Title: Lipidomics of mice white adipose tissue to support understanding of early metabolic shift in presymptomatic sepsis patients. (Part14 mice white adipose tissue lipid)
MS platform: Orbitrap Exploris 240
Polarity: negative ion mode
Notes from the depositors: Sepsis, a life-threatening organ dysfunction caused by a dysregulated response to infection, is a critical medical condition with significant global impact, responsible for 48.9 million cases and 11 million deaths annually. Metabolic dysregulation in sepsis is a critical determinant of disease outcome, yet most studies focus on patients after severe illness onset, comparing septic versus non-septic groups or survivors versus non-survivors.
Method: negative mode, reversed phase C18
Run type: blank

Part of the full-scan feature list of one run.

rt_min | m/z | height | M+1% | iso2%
16.12 | 663.844 | 2.3e4 | - | -
16.12 | 322.872 | 2.2e4 | - | -
16.13 | 422.230 | 2.4e4 | - | -
16.14 | 945.648 | 2.6e4 | - | -
16.14 | 469.000 | 2.3e4 | - | -
16.14 | 449.312 | 2.3e4 | - | -
16.14 | 388.891 | 2.2e4 | - | -
16.18 | 618.786 | 2.8e4 | - | -
16.18 | 396.891 | 2.5e4 | - | -
16.18 | 649.796 | 2.5e4 | - | -
16.18 | 342.824 | 2.4e4 | - | -
16.18 | 494.835 | 2.4e4 | - | -
16.19 | 521.854 | 3.0e4 | - | -
16.19 | 589.840 | 2.9e4 | - | -
16.19 | 434.892 | 2.4e4 | - | -
16.20 | 353.200 | 2.6e4 | - | -
16.22 | 780.745 | 5.1e4 | 65 | -
16.22 | 705.820 | 3.6e4 | - | -
16.22 | 259.897 | 2.5e4 | - | -
16.22 | 760.776 | 2.4e4 | - | -
16.22 | 615.844 | 2.3e4 | - | -
16.23 | 227.931 | 2.5e4 | - | -
16.23 | 727.812 | 2.5e4 | - | -
16.23 | 461.116 | 2.5e4 | - | -
16.24 | 824.771 | 5.2e4 | 33 | -
16.24 | 216.937 | 4.0e4 | - | -
16.24 | 443.865 | 2.5e4 | - | -
16.26 | 628.873 | 3.1e4 | - | -
16.26 | 233.915 | 2.5e4 | - | -
16.28 | 715.784 | 2.2e4 | - | -
16.28 | 593.122 | 2.2e4 | - | -
16.29 | 430.860 | 2.9e4 | - | -
16.29 | 776.814 | 2.9e4 | - | -
16.30 | 488.886 | 2.7e4 | - | -
16.30 | 363.942 | 2.3e4 | - | -
16.30 | 344.135 | 2.3e4 | - | -
16.30 | 425.865 | 2.2e4 | - | -
16.31 | 379.932 | 3.4e4 | - | -
16.31 | 265.904 | 2.2e4 | - | -
16.32 | 525.143 | 2.3e4 | - | -
16.33 | 559.818 | 2.8e4 | - | -
16.33 | 701.809 | 2.2e4 | - | -
16.34 | 624.802 | 4.4e4 | - | -
16.34 | 391.886 | 2.6e4 | - | -
16.35 | 317.892 | 2.8e4 | - | -
16.36 | 581.526 | 2.5e4 | - | -
16.36 | 489.830 | 2.4e4 | - | -
16.36 | 640.777 | 2.4e4 | - | -
16.36 | 627.806 | 2.4e4 | - | -
16.36 | 399.927 | 2.4e4 | - | -
16.36 | 203.844 | 2.4e4 | - | -
16.36 | 315.877 | 2.3e4 | - | -
16.36 | 835.616 | 2.3e4 | - | -
16.37 | 449.312 | 3.3e4 | - | -
16.37 | 609.557 | 3.1e4 | - | -
16.37 | 805.624 | 3.0e4 | - | -
16.37 | 619.223 | 2.6e4 | - | -
16.37 | 848.812 | 2.4e4 | - | -
16.39 | 462.879 | 4.4e4 | - | -
16.39 | 420.899 | 2.8e4 | - | -
16.39 | 259.897 | 2.7e4 | - | -
16.39 | 331.979 | 2.5e4 | - | -
16.39 | 779.825 | 2.4e4 | - | -
16.39 | 566.835 | 2.4e4 | - | -
16.39 | 356.910 | 2.2e4 | - | -
16.39 | 342.008 | 2.2e4 | - | -
16.39 | 730.817 | 2.2e4 | - | -
16.40 | 500.141 | 3.2e4 | - | -
16.40 | 696.860 | 2.8e4 | - | -
16.40 | 618.786 | 2.4e4 | - | -
16.41 | 396.146 | 2.2e4 | - | -
16.42 | 945.650 | 3.0e4 | - | -
16.42 | 657.828 | 2.8e4 | - | -
16.42 | 838.785 | 2.8e4 | - | -
16.42 | 663.845 | 2.3e4 | - | -
16.42 | 966.872 | 2.3e4 | - | -
16.43 | 489.214 | 2.4e4 | - | -
16.44 | 741.860 | 2.2e4 | - | -
16.45 | 359.874 | 2.5e4 | - | -
16.45 | 987.696 | 2.4e4 | - | -
16.46 | 546.182 | 2.7e4 | - | -
16.46 | 556.874 | 2.4e4 | - | -
16.47 | 588.826 | 2.4e4 | - | -
16.48 | 302.899 | 3.4e4 | - | -
16.48 | 466.161 | 2.4e4 | - | -
16.49 | 773.808 | 2.4e4 | - | -
16.49 | 550.799 | 2.3e4 | - | -
16.51 | 387.875 | 3.1e4 | - | -
16.51 | 412.809 | 2.2e4 | - | -
16.53 | 809.778 | 3.4e4 | - | -
16.53 | 525.144 | 2.8e4 | - | -
16.53 | 375.877 | 2.2e4 | - | -
16.53 | 313.881 | 2.2e4 | - | -
16.54 | 808.775 | 3.8e4 | - | -
16.55 | 400.783 | 2.8e4 | - | -
16.55 | 396.891 | 2.5e4 | - | -
16.58 | 252.916 | 3.0e4 | - | -
16.58 | 274.960 | 2.7e4 | - | -
16.58 | 485.885 | 2.6e4 | - | -
16.58 | 366.874 | 2.3e4 | - | -
16.58 | 322.893 | 2.2e4 | - | -
16.59 | 637.834 | 3.3e4 | - | -
16.59 | 701.808 | 2.6e4 | - | -
16.59 | 484.834 | 2.3e4 | - | -
16.59 | 630.809 | 2.3e4 | - | -
16.61 | 988.699 | 3.1e4 | - | -
16.61 | 524.867 | 2.4e4 | - | -
16.61 | 478.390 | 2.3e4 | - | -
16.61 | 552.822 | 2.3e4 | - | -
16.63 | 526.854 | 3.9e4 | - | -
16.63 | 506.132 | 3.5e4 | - | -
16.63 | 208.936 | 2.4e4 | - | -
16.64 | 233.915 | 2.9e4 | - | -
16.64 | 727.812 | 2.8e4 | - | -
16.64 | 506.861 | 2.6e4 | - | -
16.66 | 657.827 | 2.8e4 | - | -
16.66 | 225.798 | 2.4e4 | - | -
16.67 | 525.144 | 3.1e4 | - | -
16.67 | 475.175 | 2.2e4 | - | -
16.68 | 562.823 | 3.0e4 | - | -
16.68 | 449.312 | 2.3e4 | - | -
16.69 | 854.829 | 3.1e4 | - | -
16.70 | 656.813 | 2.6e4 | - | -
16.70 | 589.841 | 2.4e4 | - | -
16.71 | 348.879 | 2.3e4 | - | -
16.71 | 204.974 | 2.2e4 | - | -
16.71 | 469.000 | 2.2e4 | - | -
16.71 | 584.206 | 2.2e4 | - | -
16.73 | 730.818 | 2.8e4 | - | -
16.73 | 724.801 | 2.3e4 | - | -
16.74 | 443.865 | 2.5e4 | - | -
16.74 | 627.255 | 2.3e4 | - | -
16.76 | 630.811 | 2.5e4 | - | -
16.77 | 529.146 | 2.5e4 | - | -
16.77 | 366.904 | 2.2e4 | - | -
16.77 | 704.813 | 2.2e4 | - | -
16.78 | 946.652 | 2.4e4 | - | -
16.79 | 619.224 | 2.5e4 | - | -
16.80 | 769.796 | 2.6e4 | - | -
16.82 | 264.889 | 2.2e4 | - | -
16.84 | 563.835 | 3.0e4 | - | -
16.85 | 466.161 | 2.8e4 | - | -
16.86 | 921.711 | 5.4e4 | - | -
16.86 | 581.526 | 5.1e4 | - | -
16.86 | 773.809 | 3.9e4 | - | -
16.86 | 324.869 | 2.9e4 | - | -
16.86 | 475.175 | 2.8e4 | - | -
16.86 | 792.860 | 2.7e4 | - | -
16.86 | 326.904 | 2.6e4 | - | -
16.86 | 485.886 | 2.4e4 | - | -
16.87 | 344.135 | 4.6e4 | - | -
16.87 | 599.870 | 4.0e4 | - | -
16.87 | 498.848 | 2.9e4 | - | -
16.87 | 437.893 | 2.4e4 | - | -
16.87 | 475.886 | 2.3e4 | - | -
16.87 | 543.872 | 2.2e4 | - | -
16.88 | 594.843 | 4.9e4 | - | -
16.88 | 591.838 | 3.5e4 | - | -
16.88 | 284.925 | 3.5e4 | - | -
16.88 | 553.873 | 3.2e4 | - | -
16.88 | 405.268 | 3.0e4 | - | -
16.88 | 760.777 | 3.0e4 | - | -
16.88 | 359.875 | 2.9e4 | - | -
16.88 | 478.390 | 2.7e4 | - | -
16.88 | 387.875 | 2.5e4 | - | -
16.89 | 293.178 | 4.8e4 | - | -
16.89 | 498.915 | 4.4e4 | - | -
16.89 | 734.829 | 3.9e4 | - | -
16.89 | 449.312 | 3.8e4 | - | -
16.89 | 634.890 | 3.3e4 | - | -
16.89 | 521.854 | 3.2e4 | - | -
16.89 | 574.848 | 3.1e4 | - | -
16.89 | 315.877 | 2.8e4 | - | -
16.89 | 735.844 | 2.6e4 | - | -
16.89 | 274.982 | 2.6e4 | - | -
16.89 | 231.871 | 2.5e4 | - | -
16.89 | 259.816 | 2.5e4 | - | -
16.89 | 506.861 | 2.5e4 | - | -
16.89 | 366.874 | 2.5e4 | - | -
16.89 | 218.934 | 2.4e4 | - | -
16.89 | 792.790 | 2.3e4 | - | -
16.89 | 556.874 | 2.2e4 | - | -
16.90 | 666.842 | 4.2e4 | - | -
16.90 | 667.858 | 3.7e4 | - | -
16.90 | 782.832 | 3.0e4 | - | -
16.90 | 701.809 | 2.8e4 | - | -
16.90 | 653.811 | 2.6e4 | - | -
16.90 | 611.831 | 2.4e4 | - | -
16.90 | 698.797 | 2.3e4 | - | -
16.90 | 458.129 | 2.3e4 | - | -
16.91 | 779.826 | 3.4e4 | - | -
16.91 | 459.327 | 3.3e4 | - | -
16.91 | 236.929 | 2.9e4 | - | -
16.91 | 461.116 | 2.8e4 | - | -
16.91 | 805.623 | 2.5e4 | - | -
16.91 | 727.812 | 2.5e4 | - | -
16.91 | 730.819 | 2.4e4 | - | -
16.91 | 495.848 | 2.3e4 | - | -
16.91 | 201.802 | 2.2e4 | - | -
16.92 | 358.860 | 3.0e4 | - | -
